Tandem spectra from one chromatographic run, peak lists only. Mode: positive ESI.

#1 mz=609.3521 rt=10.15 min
- Major (>50%): 609.3563
- Moderate (10-50%): 82.9480 / 121.0714 / 123.0796 / 151.1134 / 153.1356 / 158.0245 / 175.0300 / 203.9081 / 211.0915 / 223.0523 / 276.1344 / 285.9446 / 309.1345 / 349.2016 / 408.7089 / 423.6844 / 431.8029 / 515.0275 / 530.7244 / 531.2272 / 558.6054

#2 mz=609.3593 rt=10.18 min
- Major (>50%): 609.3596
- Moderate (10-50%): 133.0856 / 156.0574 / 165.0691 / 171.0602 / 177.1125 / 181.9594 / 199.0087 / 216.8658 / 248.9346 / 270.9118 / 272.1697 / 283.2639 / 291.8981 / 306.8896 / 312.8919 / 483.9836 / 521.4078 / 572.7346 / 582.8212 / 593.4617 / 607.3138

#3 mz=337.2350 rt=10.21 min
- Major (>50%): 337.2375
- Moderate (10-50%): 166.0898 / 186.8623 / 223.8775 / 251.0292 / 308.8650
- Minor (<10%): 115.9646 / 140.0015 / 142.0644 / 161.1032 / 169.0092 / 180.8673 / 183.1724 / 198.0446 / 203.8757 / 231.7888 / 312.8832 / 315.1167 / 318.2118 / 330.1414 / 335.2310 / 335.3157

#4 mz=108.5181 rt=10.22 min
- Major (>50%): 87.0054 / 97.0103
- Moderate (10-50%): 89.0038 / 89.9068 / 91.9409 / 93.0023 / 94.9447 / 98.0141 / 104.0159 / 106.0142

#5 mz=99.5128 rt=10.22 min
- Major (>50%): 88.0042 / 97.0096
- Moderate (10-50%): 89.0041 / 98.0108
- Minor (<10%): 79.0154 / 83.9980 / 87.0079 / 93.0052 / 96.0128 / 97.0303

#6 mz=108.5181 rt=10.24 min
- Major (>50%): 96.0104 / 97.0103 / 98.0139
- Moderate (10-50%): 78.9981 / 86.0066 / 88.0061 / 98.0484 / 107.0178

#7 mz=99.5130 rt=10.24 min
- Major (>50%): 88.0041 / 97.0100
- Moderate (10-50%): 89.0040 / 96.0122 / 98.0030
- Minor (<10%): 79.0001 / 83.9987 / 87.0059

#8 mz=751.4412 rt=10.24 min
- Major (>50%): 751.4440
- Moderate (10-50%): 79.0212 / 219.1754
- Minor (<10%): 125.0061 / 178.0963 / 180.9573 / 191.1032 / 214.0532 / 240.9618 / 248.1557 / 270.0241 / 270.8848 / 372.0164 / 386.2739 / 395.1665 / 399.8075 / 401.2527 / 502.4399 / 595.4213 / 626.7017 / 709.5934 / 711.9525

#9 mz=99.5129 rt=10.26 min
- Major (>50%): 88.0049 / 97.0101
- Moderate (10-50%): 88.0248 / 98.0082
- Minor (<10%): 79.0000 / 84.9443 / 87.0057 / 93.0065 / 96.0088

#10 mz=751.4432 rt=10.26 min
- Major (>50%): 751.4419
- Moderate (10-50%): 85.1031 / 95.0880 / 168.1063 / 173.0811 / 184.0732 / 185.0821 / 186.8825 / 200.0681 / 207.2105 / 209.0784 / 211.0949 / 237.0346 / 316.8722 / 316.9766 / 373.9517 / 380.9990 / 419.3195 / 506.1106 / 692.0151 / 747.7132 / 749.6301

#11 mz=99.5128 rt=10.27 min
- Major (>50%): 97.0091
- Moderate (10-50%): 88.0062 / 89.0022 / 98.0075
- Minor (<10%): 79.0014 / 79.0200 / 79.9966 / 82.0304 / 84.9944 / 85.0247 / 92.9475 / 94.0031 / 94.0290 / 97.0300

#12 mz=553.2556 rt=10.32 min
- Major (>50%): 553.2567
- Moderate (10-50%): 550.6383
- Minor (<10%): 166.9422 / 178.0639 / 204.9946 / 224.0652 / 228.0269 / 285.1085 / 285.8332 / 297.1380 / 322.2401 / 361.1855 / 475.8227 / 481.4923 / 486.1803 / 487.2061 / 523.7540 / 528.9894 / 537.9968 / 551.2919 / 551.6222 / 551.6559

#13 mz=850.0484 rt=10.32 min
- Major (>50%): 808.0092
- Moderate (10-50%): 184.0714 / 199.0392 / 299.9238 / 366.3255 / 417.3213 / 511.7283 / 604.4467 / 775.6372 / 809.0078
- Minor (<10%): 219.1791 / 225.0395 / 227.9259 / 233.1934 / 315.9395 / 367.7261 / 368.6813 / 441.2126 / 451.9623 / 583.9839 / 677.6960 / 850.0523

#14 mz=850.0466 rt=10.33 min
- Major (>50%): 808.0017
- Moderate (10-50%): 184.0742 / 245.9368 / 808.9953 / 850.0562
- Minor (<10%): 164.9643 / 168.9725 / 174.9021 / 226.9147 / 239.0464 / 250.9107 / 319.9362 / 362.2701 / 379.0253 / 387.2623 / 583.9500 / 655.9968 / 675.9890 / 676.0397 / 746.6441 / 810.0046 / 810.0380

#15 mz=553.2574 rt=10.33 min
- Major (>50%): 553.2593
- Moderate (10-50%): 471.3615 / 550.6231 / 551.6284
- Minor (<10%): 95.0107 / 116.9632 / 149.9535 / 184.9544 / 210.0500 / 276.1676 / 278.0003 / 321.9274 / 355.0728 / 371.1692 / 385.2555 / 420.2019 / 431.8887 / 462.7849 / 472.3702 / 507.8803 / 536.9922 / 539.4968

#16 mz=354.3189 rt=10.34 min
- Major (>50%): 77.0051 / 331.3023 / 332.3116
- Moderate (10-50%): 77.9955 / 95.0158 / 99.0630 / 101.0213 / 118.0770 / 131.0868 / 147.0841 / 155.0669 / 157.1031 / 162.0084 / 179.1073 / 183.1034 / 225.2073 / 227.1340 / 294.1001 / 303.8806 / 313.2924 / 349.3083 / 354.3203

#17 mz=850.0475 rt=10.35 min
- Major (>50%): 808.0043
- Moderate (10-50%): 184.0743 / 809.0038
- Minor (<10%): 129.0930 / 131.9580 / 161.0251 / 228.9266 / 243.9395 / 299.9299 / 325.1588 / 339.9456 / 351.1842 / 359.9627 / 393.7964 / 428.0640 / 446.7782 / 451.9145 / 457.3242 / 472.9620 / 544.7037 / 676.9766 / 850.0592

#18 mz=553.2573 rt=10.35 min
- Major (>50%): 553.2562
- Moderate (10-50%): 191.0651 / 372.1222 / 421.4618 / 471.3668 / 527.9876 / 537.4966 / 537.9900
- Minor (<10%): 274.9002 / 285.1030 / 287.9008 / 337.1768 / 353.1576 / 393.2281 / 412.7197 / 419.1924 / 461.3522 / 508.9869 / 515.7336 / 519.2891 / 538.0840 / 549.0740

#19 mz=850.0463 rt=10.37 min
- Major (>50%): 808.0008
- Moderate (10-50%): 184.0760 / 675.9771 / 809.0034 / 850.0403
- Minor (<10%): 87.0998 / 88.0941 / 185.9491 / 215.9731 / 234.9658 / 299.9254 / 355.0854 / 359.9465 / 517.3930 / 522.2390 / 543.9525 / 553.2627 / 568.9733 / 594.6704 / 631.8802 / 810.0186 / 826.0085

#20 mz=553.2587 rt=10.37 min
- Major (>50%): 550.6274 / 553.2566
- Moderate (10-50%): 95.0130 / 123.0834 / 131.0836 / 193.0522 / 198.9657 / 216.8842 / 223.0577 / 300.0606 / 342.7626 / 471.3716 / 472.0092 / 506.4820 / 513.0093 / 528.7242 / 528.9854 / 536.9770 / 537.0119 / 537.4905 / 538.4914 / 551.4060

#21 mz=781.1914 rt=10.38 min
- Major (>50%): 184.0730
- Moderate (10-50%): 101.0585 / 124.9984 / 137.1222 / 153.0188 / 182.9966 / 230.0456 / 261.8432 / 296.9782 / 373.1048 / 429.9590 / 434.0738 / 444.3085 / 467.0182 / 467.9700 / 469.3039 / 509.2747 / 693.9863 / 736.0369 / 768.5233 / 779.5314 / 781.1864

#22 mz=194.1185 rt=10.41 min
- Major (>50%): 194.1195
- Moderate (10-50%): 133.9333 / 135.0441 / 136.0515 / 140.9506 / 142.9725 / 153.9353 / 170.9457
- Minor (<10%): 83.9309 / 133.9745 / 141.0757 / 145.9447 / 154.9493 / 154.9645 / 172.9704 / 177.0061 / 183.8756 / 183.9636

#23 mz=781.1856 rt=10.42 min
- Major (>50%): 184.0745 / 693.9896 / 781.1874
- Moderate (10-50%): 90.9783 / 99.0259 / 112.0179 / 137.9914 / 189.0061 / 241.0322 / 248.8882 / 299.0631 / 379.9332 / 443.3270 / 544.9824 / 548.8245 / 581.5987 / 630.8246 / 676.0034 / 695.0117 / 736.0404 / 778.0767 / 779.5483

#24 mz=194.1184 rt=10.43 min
- Major (>50%): 194.1205
- Moderate (10-50%): 102.9434 / 113.9417 / 123.0488 / 125.9689 / 131.9493 / 135.0463 / 140.9489 / 151.9376 / 170.1030 / 170.9580 / 172.9808 / 176.1242 / 177.9266
- Minor (<10%): 135.9143

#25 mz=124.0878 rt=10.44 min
- Major (>50%): 124.0870
- Moderate (10-50%): 79.0306 / 115.9667

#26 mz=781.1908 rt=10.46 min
- Major (>50%): 184.0723 / 693.9983 / 781.1893
- Moderate (10-50%): 96.0920 / 97.0637 / 207.0728 / 217.0704 / 250.8886 / 274.9886 / 330.8228 / 343.1434 / 355.0725 / 361.0949 / 397.7138 / 435.7535 / 435.8130 / 485.2853 / 573.1970 / 695.9907 / 736.0436 / 737.0414 / 768.5447

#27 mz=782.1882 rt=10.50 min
- Major (>50%): 184.0742 / 782.1805
- Moderate (10-50%): 119.0868 / 149.0229 / 183.0991 / 184.9937 / 214.9707 / 223.0950 / 298.9511 / 304.9022 / 359.1976 / 399.9532 / 463.2027 / 470.8894 / 522.3274 / 561.9778 / 650.6293 / 694.0034 / 766.2769 / 779.5302 / 780.6776
- Minor (<10%): 347.7447

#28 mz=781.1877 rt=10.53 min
- Major (>50%): 184.0759 / 693.9877 / 781.1920
- Moderate (10-50%): 118.9710 / 138.9861 / 151.0725 / 160.9675 / 168.0700 / 181.0907 / 224.0715 / 233.9781 / 251.9818 / 255.0841 / 298.0935 / 382.9366 / 399.2746 / 408.8277 / 522.1013 / 544.2861 / 694.9831 / 736.0464 / 737.0406

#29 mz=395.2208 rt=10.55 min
- Major (>50%): 184.0716 / 349.1909 / 367.2011
- Moderate (10-50%): 152.9960 / 188.9992 / 191.0004 / 209.0806 / 213.0688 / 264.2752 / 313.1696 / 333.1743 / 350.1945 / 351.1959 / 353.2865 / 368.2064 / 369.1951 / 369.8474 / 372.2154 / 393.1865 / 393.2281 / 393.2931 / 395.2169

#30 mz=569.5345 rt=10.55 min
- Major (>50%): 569.5323
- Minor (<10%): 117.0724 / 123.0435 / 125.0986 / 135.1156 / 184.0706 / 198.1235 / 198.9350 / 206.9330 / 238.8753 / 286.8722 / 311.3154 / 380.6728 / 385.1805 / 413.9915 / 423.0477 / 479.2475 / 496.9223 / 531.3355 / 566.3406 / 566.5656 / 567.3331

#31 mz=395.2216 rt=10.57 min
- Major (>50%): 349.1864 / 367.1978
- Moderate (10-50%): 115.9635 / 156.9822 / 158.9955 / 172.9910 / 174.9912 / 184.0726 / 186.9884 / 189.0073 / 191.0014 / 199.0226 / 211.0778 / 264.2692 / 313.1670 / 331.1796 / 351.1892 / 354.1946 / 368.2020 / 372.2044 / 373.3579 / 374.2139

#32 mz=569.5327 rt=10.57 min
- Major (>50%): 569.5344
- Minor (<10%): 77.0034 / 83.0851 / 117.0382 / 117.0764 / 123.0419 / 125.0003 / 125.0577 / 131.0927 / 133.0850 / 157.1397 / 219.1774 / 251.1182 / 311.3140 / 313.3054 / 444.1641 / 519.9823 / 551.5261 / 566.2426 / 566.3315 / 566.5748 / 567.3140

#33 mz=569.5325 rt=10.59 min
- Major (>50%): 569.5332
- Minor (<10%): 81.0715 / 95.0878 / 123.1155 / 131.0909 / 184.0709 / 258.0342 / 279.9348 / 280.1441 / 281.1349 / 282.2790 / 283.1213 / 309.1115 / 311.3137 / 318.2567 / 331.3077 / 351.1649 / 471.1648 / 507.3531 / 515.4605 / 527.0031 / 566.5641

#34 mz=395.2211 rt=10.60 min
- Major (>50%): 367.2022
- Moderate (10-50%): 116.9707 / 158.9978 / 162.9895 / 170.9954 / 173.0078 / 177.0073 / 184.0753 / 189.0054 / 195.0697 / 197.0643 / 209.0811 / 213.0395 / 264.2717 / 331.1780 / 349.1866 / 350.1845 / 351.1869 / 368.1978 / 369.1994 / 372.2020 / 373.2031

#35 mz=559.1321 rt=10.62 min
- Major (>50%): 559.1290
- Moderate (10-50%): 127.1109 / 162.9003 / 169.0822 / 188.0007 / 217.1156 / 221.0817 / 233.0313 / 237.1080 / 250.2530 / 281.0441 / 283.0812 / 369.0287 / 387.7284 / 394.7963 / 421.1674 / 428.7201 / 448.1424 / 491.7581 / 504.0371 / 514.6820 / 557.4497

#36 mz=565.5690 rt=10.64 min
- Major (>50%): 310.3107
- Moderate (10-50%): 117.0349 / 129.0739 / 154.0943 / 196.8866 / 223.0701 / 254.8604 / 268.1305 / 272.9643 / 282.2851 / 284.2798 / 302.7305 / 309.3357 / 321.2462 / 348.0320 / 405.1829 / 435.3108 / 445.1044 / 512.2036 / 513.7053 / 524.3990 / 525.4275

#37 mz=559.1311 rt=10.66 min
- Major (>50%): 559.1360
- Moderate (10-50%): 97.0658 / 109.1020 / 127.1147 / 133.0930 / 169.0445 / 177.1158 / 233.2290 / 269.0028 / 275.0791 / 325.1626 / 345.7414 / 357.1694 / 374.8306 / 376.0611 / 383.8376 / 455.8241 / 467.3043 / 473.4556 / 501.3996 / 511.0961 / 516.2169

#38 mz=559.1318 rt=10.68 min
- Major (>50%): 559.1299
- Moderate (10-50%): 166.0204 / 492.7917
- Minor (<10%): 123.0405 / 133.9734 / 151.0458 / 203.9975 / 223.0618 / 226.0461 / 233.1962 / 246.9220 / 246.9954 / 273.0369 / 282.0508 / 384.3328 / 389.7816 / 394.2502 / 413.2101 / 449.7832 / 496.3562 / 502.2435 / 548.1749

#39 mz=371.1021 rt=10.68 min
- Major (>50%): 331.3049
- Moderate (10-50%): 95.0125 / 167.0533 / 174.9047 / 198.8666 / 250.9704 / 263.2022 / 281.2617 / 314.2964 / 343.0119 / 349.3134 / 355.0701
- Minor (<10%): 109.0701 / 112.9910 / 117.0751 / 140.8934 / 162.9097 / 201.1614 / 283.0287 / 295.2511 / 333.2917 / 369.1614

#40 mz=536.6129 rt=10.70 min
- Major (>50%): 371.0970 / 536.6143
- Moderate (10-50%): 223.0684 / 225.0432 / 285.0119 / 299.0649 / 355.0743 / 373.0954
- Minor (<10%): 99.0470 / 102.9461 / 123.0458 / 183.0669 / 209.0201 / 251.0469 / 265.0212 / 266.9974 / 283.0451 / 304.0384 / 357.1570 / 372.1190 / 444.6848 / 495.5831

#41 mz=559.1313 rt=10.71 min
- Major (>50%): 559.1336
- Minor (<10%): 115.0756 / 169.0580 / 170.0570 / 183.1069 / 184.8811 / 187.9468 / 190.9912 / 210.1140 / 233.9045 / 235.1410 / 262.8852 / 266.8840 / 358.0731 / 372.1170 / 372.2700 / 373.1009 / 374.0990 / 379.9623 / 386.3358 / 428.9911 / 472.7393

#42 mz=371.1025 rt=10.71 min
- Major (>50%): 285.0085 / 331.3058 / 355.0732
- Moderate (10-50%): 77.0038 / 80.9479 / 89.0423 / 91.0569 / 95.0194 / 131.0896 / 149.0477 / 225.0768 / 266.9991 / 283.0272 / 287.0164 / 295.1338 / 313.2867 / 332.3087 / 348.1626 / 349.3066 / 356.0708 / 357.0734 / 371.0990

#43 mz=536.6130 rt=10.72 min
- Major (>50%): 223.0629 / 371.1017 / 536.6138
- Moderate (10-50%): 224.0627 / 225.0417 / 259.0374 / 267.0070 / 281.0551 / 285.0076 / 288.0102 / 299.0618 / 355.0709 / 356.0677 / 357.0678 / 372.1056 / 373.1007
- Minor (<10%): 207.0312 / 227.0288 / 283.0364 / 284.3372 / 287.0060 / 291.8069

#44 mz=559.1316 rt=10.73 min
- Major (>50%): 559.1309
- Minor (<10%): 80.9473 / 109.9690 / 140.8938 / 207.0299 / 223.0698 / 224.0738 / 225.0470 / 226.0432 / 250.1572 / 267.9989 / 285.0162 / 297.0844 / 300.0501 / 301.0717 / 327.1211 / 356.0733 / 372.1050 / 373.0975 / 374.1108 / 375.1646 / 446.9411

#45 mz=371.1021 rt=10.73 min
- Major (>50%): 285.0076 / 331.3024 / 355.0716
- Moderate (10-50%): 91.0590 / 95.0161 / 131.0909 / 200.8690 / 201.1731 / 217.0194 / 250.9683 / 266.9995 / 268.9917 / 270.9762 / 286.0107 / 299.0584 / 305.0095 / 313.2939 / 332.3086 / 333.3120 / 356.0734 / 358.0670 / 369.2460

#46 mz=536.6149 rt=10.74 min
- Major (>50%): 223.0660 / 355.0698 / 371.1045 / 536.6115
- Moderate (10-50%): 207.0372 / 223.0289 / 224.0648 / 225.0441 / 227.0410 / 266.9995 / 268.9851 / 281.0570 / 284.3329 / 285.0139 / 286.0128 / 297.0825 / 299.0630 / 300.0552 / 356.0698 / 372.1011 / 373.0985 / 374.0934

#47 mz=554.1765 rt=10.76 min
- Major (>50%): 223.0645 / 371.1015
- Moderate (10-50%): 115.9664 / 207.0329 / 224.0701 / 225.0431 / 226.0471 / 266.9955 / 281.0532 / 285.0084 / 297.0807 / 299.0627 / 300.0640 / 355.0746 / 356.0706 / 357.0667 / 372.1031 / 373.0995 / 536.9951
- Minor (<10%): 167.0599 / 209.0149 / 301.0584

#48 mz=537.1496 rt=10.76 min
- Major (>50%): 223.0641 / 225.0432 / 299.0658 / 355.0738 / 371.1050
- Moderate (10-50%): 117.0195 / 207.0390 / 209.0262 / 224.0068 / 226.0461 / 227.0103 / 267.0033 / 268.9839 / 285.0176 / 286.0155 / 287.0157 / 356.0712 / 357.0681 / 368.2842 / 372.1120 / 373.0994 / 429.0872

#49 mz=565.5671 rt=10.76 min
- Major (>50%): 282.2806 / 310.3119 / 562.1297 / 565.5620
- Moderate (10-50%): 90.9809 / 113.1352 / 114.9620 / 135.1147 / 159.0605 / 217.0314 / 227.0585 / 244.1547 / 283.2793 / 296.2302 / 304.8951 / 311.3086 / 353.2867 / 410.2192 / 422.3157 / 433.2534 / 532.4265 / 563.1519

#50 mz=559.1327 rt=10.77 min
- Major (>50%): 559.1337
- Minor (<10%): 97.0664 / 123.0391 / 157.9892 / 167.0663 / 211.0431 / 221.1312 / 224.0687 / 225.0640 / 232.1345 / 233.1884 / 255.1064 / 274.0451 / 277.2187 / 355.0815 / 357.0574 / 358.0668 / 373.1012 / 375.0965 / 401.2144 / 427.6893 / 439.1567

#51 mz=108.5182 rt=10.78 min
- Major (>50%): 97.0106 / 98.0152 / 107.0146
- Moderate (10-50%): 83.9976 / 87.9941 / 93.9546 / 99.0147

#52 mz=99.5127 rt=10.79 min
- Major (>50%): 88.0048 / 97.0100
- Moderate (10-50%): 98.0079
- Minor (<10%): 79.0014 / 82.9996 / 87.0081 / 96.0089

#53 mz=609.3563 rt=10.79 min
- Major (>50%): 609.3537
- Moderate (10-50%): 181.1224 / 190.9967 / 192.1898 / 238.0941 / 239.0889 / 241.0628 / 268.8023 / 283.2687 / 299.9156 / 305.8650 / 337.0150 / 349.7198 / 371.1726 / 401.8507 / 406.1638 / 471.2237 / 506.4637 / 566.3171 / 607.2810 / 607.6696
- Minor (<10%): 256.8564

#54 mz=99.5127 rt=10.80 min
- Major (>50%): 88.0049 / 97.0098
- Moderate (10-50%): 78.9987 / 98.0064
- Minor (<10%): 76.9330 / 79.9979 / 83.9969 / 87.0057 / 89.0037 / 93.0013 / 93.8845

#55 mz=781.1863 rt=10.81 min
- Major (>50%): 184.0748 / 693.9844 / 781.1811
- Moderate (10-50%): 81.0726 / 91.0582 / 125.0001 / 125.0968 / 195.0988 / 211.0707 / 223.0974 / 233.0305 / 233.1926 / 281.0393 / 299.0424 / 312.2145 / 376.3250 / 379.2297 / 423.1288 / 429.9409 / 542.7094 / 694.9994 / 736.0511

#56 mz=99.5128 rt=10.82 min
- Major (>50%): 97.0106
- Moderate (10-50%): 78.9996 / 88.0042 / 89.0010 / 98.0077
- Minor (<10%): 79.0186 / 84.0005 / 86.0242 / 87.0033 / 92.9461 / 96.9736 / 97.0608

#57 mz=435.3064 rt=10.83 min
- Major (>50%): 184.0758 / 433.2609
- Moderate (10-50%): 99.0436 / 145.1086 / 153.9944 / 185.0773 / 197.0144 / 201.0114 / 213.9827 / 231.9254 / 233.1188 / 238.0909 / 252.1566 / 252.9881 / 263.1616 / 296.1257 / 309.1309 / 314.1481 / 373.7612 / 395.7328 / 411.1493 / 427.3225

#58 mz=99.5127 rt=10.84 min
- Major (>50%): 88.0053 / 97.0101
- Moderate (10-50%): 89.0022 / 98.0074
- Minor (<10%): 79.0003 / 91.0075 / 96.9878 / 97.0339

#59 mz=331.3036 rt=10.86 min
- Major (>50%): 331.3035
- Moderate (10-50%): 77.0043 / 81.0695 / 101.0442 / 107.0505 / 117.0739 / 131.0936 / 135.0832 / 147.0779 / 148.0827 / 148.9682 / 160.9124 / 166.1058 / 190.1285 / 196.1084 / 204.0231 / 224.8587 / 249.8543 / 287.0634 / 295.2795 / 313.2987 / 314.3023

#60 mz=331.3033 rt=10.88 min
- Major (>50%): 331.3065
- Moderate (10-50%): 77.0065 / 79.0210 / 95.0183 / 100.0626 / 117.0773 / 117.9976 / 131.0895 / 147.0886 / 149.0813 / 162.9044 / 173.0972 / 177.1330 / 210.8862 / 231.2156 / 239.8193 / 240.2742 / 265.1153 / 313.2516 / 313.2924 / 329.3565
- Minor (<10%): 136.9519

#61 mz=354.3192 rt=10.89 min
- Major (>50%): 331.3044
- Moderate (10-50%): 75.0265 / 77.0056 / 115.9674 / 131.0863 / 147.0848 / 197.0846 / 313.2971 / 349.3181 / 350.3202
- Minor (<10%): 84.0819 / 95.0845 / 113.0785 / 117.1368 / 135.0797 / 139.1505 / 163.1036 / 178.0629 / 328.9758 / 332.3057 / 333.3169 / 335.3107

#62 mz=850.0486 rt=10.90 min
- Major (>50%): 808.0038
- Moderate (10-50%): 184.0753 / 236.9599 / 246.9211 / 756.6340 / 809.0103 / 850.0475
- Minor (<10%): 85.0646 / 181.0895 / 217.9994 / 225.0436 / 225.1095 / 227.9261 / 231.0126 / 251.9164 / 339.9329 / 435.8215 / 473.1207 / 655.9636 / 676.7141 / 724.8250 / 847.5814

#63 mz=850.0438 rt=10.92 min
- Major (>50%): 808.0021
- Moderate (10-50%): 451.9567 / 809.0004
- Minor (<10%): 79.0594 / 175.9889 / 184.0762 / 193.1209 / 242.0103 / 246.9192 / 247.0058 / 292.9259 / 390.1143 / 469.9676 / 482.0147 / 485.7331 / 523.9599 / 524.4008 / 545.4229 / 565.9835 / 580.7198 / 583.9619 / 671.2935

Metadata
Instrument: maXis 4G
Run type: blank
Project: Nobel twin study blood plasma
Repository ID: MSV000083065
